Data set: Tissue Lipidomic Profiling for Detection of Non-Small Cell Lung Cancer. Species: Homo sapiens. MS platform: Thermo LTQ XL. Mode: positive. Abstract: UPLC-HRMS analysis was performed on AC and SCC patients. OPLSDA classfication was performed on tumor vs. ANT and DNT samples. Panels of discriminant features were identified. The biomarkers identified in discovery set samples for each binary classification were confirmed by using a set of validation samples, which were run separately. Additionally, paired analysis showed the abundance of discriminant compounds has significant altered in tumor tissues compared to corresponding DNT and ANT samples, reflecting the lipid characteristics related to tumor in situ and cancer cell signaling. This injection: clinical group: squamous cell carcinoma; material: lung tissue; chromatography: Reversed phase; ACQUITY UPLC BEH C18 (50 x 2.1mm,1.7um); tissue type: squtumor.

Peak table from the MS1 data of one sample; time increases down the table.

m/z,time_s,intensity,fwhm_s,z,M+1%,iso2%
692.7015,858,3.9e6,7,1,40,-
746.6647,858,3.7e6,14,-,-,-
383.3305,858,3.6e6,21,1,28,-
869.7473,858,3.5e6,10,1,58,-
817.6094,858,2.9e6,5,-,-,-
102.5237,858,2.3e6,6,-,-,-
685.6136,858,1.1e6,17,-,-,-
980.7687,858,9.4e5,10,1,80,-
795.6292,859,6.3e6,8,1,78,21
944.7077,859,2.6e6,9,1,45,-
639.6478,859,2.3e6,8,-,-,-
599.5032,859,2.3e6,31,-,-,-
197.0808,859,1.7e6,6,-,-,-
102.6352,859,1.2e6,10,-,-,-
714.6145,859,1.2e6,10,-,-,-
102.7477,859,1.1e6,9,-,-,-
910.6650,859,9.9e5,7,-,-,-
846.2924,860,4.0e6,8,1,85,61
734.7128,860,1.9e6,9,-,-,-
1078.8037,860,1.9e6,22,-,-,-
1052.7891,860,1.8e6,9,1,73,-
865.7128,860,1.8e6,7,-,-,-
116.0708,860,7.3e5,13,-,-,-
740.5224,862,2.6e6,10,1,43,-
838.7163,862,2.4e6,9,-,-,-
269.2263,862,1.8e6,7,-,-,-
284.2946,862,1.0e6,44,-,-,-
730.6371,862,5.0e5,9,-,-,-
264.2683,863,7.0e6,10,1,20,-
736.6442,863,6.6e6,10,1,49,11
762.6596,863,4.3e6,14,1,46,-
839.7136,863,2.1e6,5,-,-,-
747.6685,863,2.0e6,10,-,-,-
628.3740,863,1.8e6,25,1,38,-
162.6586,863,1.5e6,8,-,-,-
651.5909,863,1.4e6,5,-,-,-
711.6313,863,1.4e6,13,-,-,-
702.6743,863,1.2e6,9,-,-,-
988.7704,863,1.2e6,6,1,47,-
297.2423,863,9.9e5,55,-,-,-
864.6808,863,9.6e5,12,-,-,-
737.5493,863,8.5e5,17,-,-,-
720.6850,863,7.7e5,8,-,-,-
723.7332,863,6.9e5,7,-,-,-
651.5737,863,6.9e5,6,-,-,-
162.9095,863,6.6e5,6,-,-,-
614.6231,864,5.2e6,8,1,43,-
771.7179,864,5.0e6,15,1,57,-
766.5377,864,2.5e6,13,1,52,-
722.5800,864,1.6e6,27,-,-,-
735.7353,864,1.3e6,13,-,-,-
675.6357,864,1.2e6,8,-,-,-
732.6175,864,1.1e6,33,-,-,-
682.6700,864,9.7e5,19,-,-,-
816.5758,864,9.6e5,23,-,-,-
936.7407,864,9.6e5,9,-,-,-
158.1175,864,8.6e5,50,-,-,-
838.6286,864,6.9e5,9,-,-,-
1028.7884,865,5.2e6,12,1,74,26
575.5028,865,4.2e6,10,1,45,-
601.5188,865,3.2e6,17,1,50,-
757.6477,865,2.4e6,20,-,-,-
880.6771,865,1.9e6,15,1,43,-
804.6450,865,1.4e6,8,-,-,-
934.7615,865,1.3e6,15,-,-,-
882.6917,865,8.4e5,16,-,-,-
1055.9637,865,6.9e5,9,1,88,-
1002.7814,866,3.0e6,19,1,78,31
710.6290,866,2.1e6,15,-,-,-
680.6545,866,1.6e6,8,-,-,-
689.6426,866,1.1e6,14,-,-,-
962.7562,866,9.2e5,13,-,-,-
549.4876,866,6.6e5,17,-,-,-
271.2266,866,6.1e5,12,-,-,-
908.7460,867,4.5e6,14,1,71,-
1054.8038,867,3.8e6,12,1,64,35
721.5770,867,3.1e6,28,-,-,-
902.6840,867,2.0e6,10,1,56,-
1079.8063,867,1.5e6,14,-,-,-
712.6810,867,1.3e6,13,-,-,-
773.7242,867,1.1e6,17,-,-,-
291.2164,867,8.7e5,83,-,-,-
286.2376,867,5.2e5,14,-,-,-
912.7389,868,2.7e6,10,1,57,-
822.7175,868,2.6e6,8,1,48,-
772.6803,868,2.4e6,16,1,52,-
387.2891,868,8.1e5,41,-,-,-
1142.8188,868,6.7e5,7,-,-,-
883.7337,870,6.1e6,16,-,-,-
622.6492,870,3.1e6,8,1,42,-
723.5106,870,7.7e5,9,-,-,-
772.2725,870,7.6e5,8,-,-,-
860.7069,871,6.9e6,8,1,55,56
648.6598,871,1.6e6,14,-,-,-
679.6783,871,1.5e6,12,-,-,-
653.5500,871,9.5e5,34,-,-,-
118.0654,871,8.6e5,15,-,-,-
694.4949,871,7.8e5,14,-,-,-
1130.8332,871,7.4e5,6,-,-,-
114.0664,871,6.0e5,14,-,-,-
659.6145,871,5.4e5,9,-,-,-
651.5346,871,5.2e5,9,-,-,-
627.5345,872,4.4e6,19,1,44,-
1006.7829,872,2.9e6,13,1,71,-
1104.8181,872,1.3e6,15,1,100,-
1023.8100,872,1.3e6,6,-,-,-
818.5891,872,1.3e6,39,-,-,-
1049.8255,872,1.1e6,9,1,86,-
892.7218,872,1.0e6,8,1,84,-
645.5977,872,7.3e5,24,-,-,-
602.6229,872,6.6e5,5,-,-,-
674.6353,873,6.5e6,20,1,37,-
884.7448,873,6.0e6,12,1,52,-
1032.8020,873,2.5e6,17,1,93,-
690.6747,873,1.1e6,10,-,-,-
742.5369,873,8.5e5,27,-,-,-
800.6163,873,6.1e5,22,-,-,-
116.0708,873,5.9e5,24,-,-,-
1059.8161,874,9.7e5,17,-,-,-
956.7679,874,8.8e5,12,-,-,-
673.5727,874,7.7e5,10,-,-,-
723.5313,874,7.4e5,6,-,-,-
891.7814,874,7.3e5,8,-,-,-
619.5273,875,7.9e5,15,-,-,-
645.5429,875,7.8e5,24,-,-,-
389.3046,875,7.3e5,7,-,-,-
686.6412,877,6.0e6,8,1,31,13
840.6825,877,3.4e6,9,1,43,-
982.7822,877,3.1e6,9,1,64,-
999.8087,877,1.0e6,10,-,-,-
838.6858,877,6.2e5,13,-,-,-
694.6714,878,4.9e6,8,1,56,-
313.2734,878,4.3e6,12,1,26,-
743.5938,878,3.7e6,8,1,53,-
1008.7966,878,3.0e6,12,1,56,20
423.3830,878,2.9e6,8,-,-,-
661.6116,878,2.0e6,9,1,50,-
1080.8182,878,1.5e6,19,1,80,-
1025.8237,878,1.1e6,12,1,78,-
966.7541,878,9.6e5,7,1,75,-
101.0965,878,8.7e5,71,-,-,-
916.7956,878,8.3e5,33,-,-,-
612.5564,878,7.2e5,9,-,-,-
428.3370,878,6.7e5,24,-,-,-
814.5586,878,5.9e5,6,-,-,-
751.6207,878,5.3e5,9,-,-,-
367.3357,879,6.5e6,13,1,29,-
717.5783,879,3.2e6,8,1,48,-
866.7001,879,2.1e6,8,1,63,-
100.0801,879,2.0e6,9,-,-,-
793.6324,879,1.6e6,8,1,52,-
687.6267,879,1.6e6,7,1,50,-
422.3030,879,1.5e6,34,-,-,-
716.6524,879,1.3e6,8,-,-,-
675.5895,879,1.2e6,8,-,-,-
449.3989,879,9.0e5,5,-,-,-
705.6398,879,8.6e5,5,-,-,-
167.0128,879,7.6e5,43,-,-,-
724.5284,879,7.3e5,27,-,-,-
668.5938,879,7.3e5,14,-,-,-
739.6254,879,5.9e5,7,-,-,-
620.5980,879,5.2e5,13,-,-,-
339.2892,880,6.5e6,13,1,21,-
976.7717,880,5.3e6,19,1,68,-
753.6365,880,4.5e6,10,1,53,-
920.3110,880,3.3e6,9,1,86,70
100.1919,880,1.4e6,6,-,-,-
769.6082,880,1.0e6,6,-,-,-
647.5577,880,9.5e5,22,-,-,-
103.0832,880,9.1e5,10,-,-,-
386.3528,880,7.6e5,29,-,-,-
888.7653,880,7.0e5,8,-,-,-
914.7801,880,6.1e5,15,-,-,-
1030.8046,881,6.2e6,10,1,65,-
1004.7927,881,3.0e6,12,1,72,-
736.5258,881,2.0e6,10,-,-,-
102.9717,881,1.6e6,12,-,-,-
551.5033,881,1.5e6,10,-,-,-
629.5501,881,1.4e6,29,1,55,-
762.5446,881,7.7e5,8,-,-,-
641.5905,881,6.4e5,27,-,-,-
811.6824,881,5.3e5,13,-,-,-
1043.8130,881,5.2e5,9,-,-,-
343.2957,881,5.1e5,6,-,-,-
603.5345,882,6.3e6,17,1,48,-
768.5535,882,4.0e6,9,-,-,-
100.0812,882,3.9e6,8,-,-,-
662.6774,882,3.3e6,16,1,47,-
100.1927,882,2.5e6,7,-,-,-
740.5221,882,2.0e6,8,1,56,-
1017.8008,882,1.4e6,8,-,-,-
694.7156,882,1.3e6,8,-,-,-
283.2823,882,1.2e6,50,-,-,-
1016.8047,882,8.9e5,10,-,-,-
1056.8203,884,4.4e6,12,1,71,33
712.6448,884,3.9e6,8,1,61,19
361.2735,884,2.5e6,9,-,-,-
766.5377,884,1.9e6,10,1,53,-
990.7874,884,1.4e6,14,1,88,-
750.5439,884,7.9e5,12,-,-,-
